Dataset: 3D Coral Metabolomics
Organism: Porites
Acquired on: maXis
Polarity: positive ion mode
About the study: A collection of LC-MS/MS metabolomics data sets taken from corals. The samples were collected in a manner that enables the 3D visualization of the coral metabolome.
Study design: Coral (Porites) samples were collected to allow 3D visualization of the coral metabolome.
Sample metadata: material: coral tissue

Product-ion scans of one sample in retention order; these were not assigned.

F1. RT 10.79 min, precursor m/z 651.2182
(337.103, 999); (164.920, 481); (338.110, 230); (166.920, 162); (142.940, 158); (296.709, 140); (125.067, 125); (207.128, 125); (226.951, 118); (254.050, 114)

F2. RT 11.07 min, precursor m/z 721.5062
(685.434, 999); (495.261, 269); (135.028, 211); (544.935, 211); (226.950, 204); (403.074, 192); (157.107, 180); (87.043, 166); (233.190, 166); (149.094, 161)

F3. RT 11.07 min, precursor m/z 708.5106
(551.332, 999); (663.453, 906); (607.390, 703); (608.393, 444); (552.329, 431); (495.260, 424); (664.460, 398); (553.331, 219); (496.268, 195); (705.529, 168)

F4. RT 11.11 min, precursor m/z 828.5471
(166.100, 999); (165.117, 196); (218.923, 150); (167.098, 138); (648.576, 115); (168.122, 113); (232.077, 91); (383.831, 88); (57.892, 84); (296.171, 82)

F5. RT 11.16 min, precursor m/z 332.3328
(149.061, 999); (332.331, 419); (240.265, 244); (105.034, 196); (206.893, 142); (91.056, 138); (97.066, 138); (231.126, 138); (330.186, 136); (135.143, 127)

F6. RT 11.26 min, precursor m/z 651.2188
(337.106, 999); (338.105, 485); (271.152, 166); (341.159, 150); (383.270, 150); (225.042, 148); (547.254, 148); (266.981, 144); (268.852, 139); (341.122, 139)

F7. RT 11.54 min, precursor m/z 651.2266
(337.105, 999); (338.109, 138); (112.847, 112); (121.104, 112); (158.986, 111); (649.445, 109); (334.204, 103); (222.870, 101); (258.808, 100); (139.079, 95)

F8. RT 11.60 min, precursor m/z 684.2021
(355.070, 999); (149.045, 616); (221.080, 586); (429.089, 485); (359.031, 463); (357.073, 388); (225.042, 383); (239.100, 378); (430.086, 300); (356.074, 297)

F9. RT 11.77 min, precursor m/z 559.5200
(559.517, 999); (216.927, 213); (121.063, 200); (90.982, 198); (422.054, 187); (177.089, 177); (172.982, 172); (345.132, 172); (232.071, 169); (233.016, 169)

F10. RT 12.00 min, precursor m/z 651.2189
(337.106, 999); (226.954, 243); (218.920, 213); (339.113, 192); (576.522, 176); (175.016, 167); (109.068, 158); (228.923, 158); (305.944, 151); (254.081, 149)

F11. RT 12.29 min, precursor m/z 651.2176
(337.108, 999); (338.108, 169); (463.253, 111); (279.047, 108); (191.067, 101); (301.207, 101); (417.130, 101); (349.161, 99); (649.439, 99); (233.073, 97)

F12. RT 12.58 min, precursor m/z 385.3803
(324.325, 999); (325.326, 255); (237.109, 187); (149.026, 148); (87.977, 146); (383.262, 133); (281.140, 126); (342.158, 122); (104.011, 118); (265.123, 118)

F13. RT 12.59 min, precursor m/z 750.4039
(709.378, 999); (710.378, 583); (711.382, 504); (216.923, 299); (224.035, 163); (131.070, 161); (511.567, 154); (170.964, 152); (232.895, 150); (322.830, 145)

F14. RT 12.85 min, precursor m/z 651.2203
(337.105, 999); (312.046, 189); (226.955, 171); (206.896, 168); (335.139, 148); (94.900, 140); (410.254, 129); (338.107, 122); (336.760, 117); (175.985, 114)

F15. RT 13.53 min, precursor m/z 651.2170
(337.103, 999); (629.195, 186); (408.930, 150); (214.918, 145); (599.026, 142); (482.864, 140); (489.772, 140); (452.815, 137); (563.872, 131); (389.094, 126)
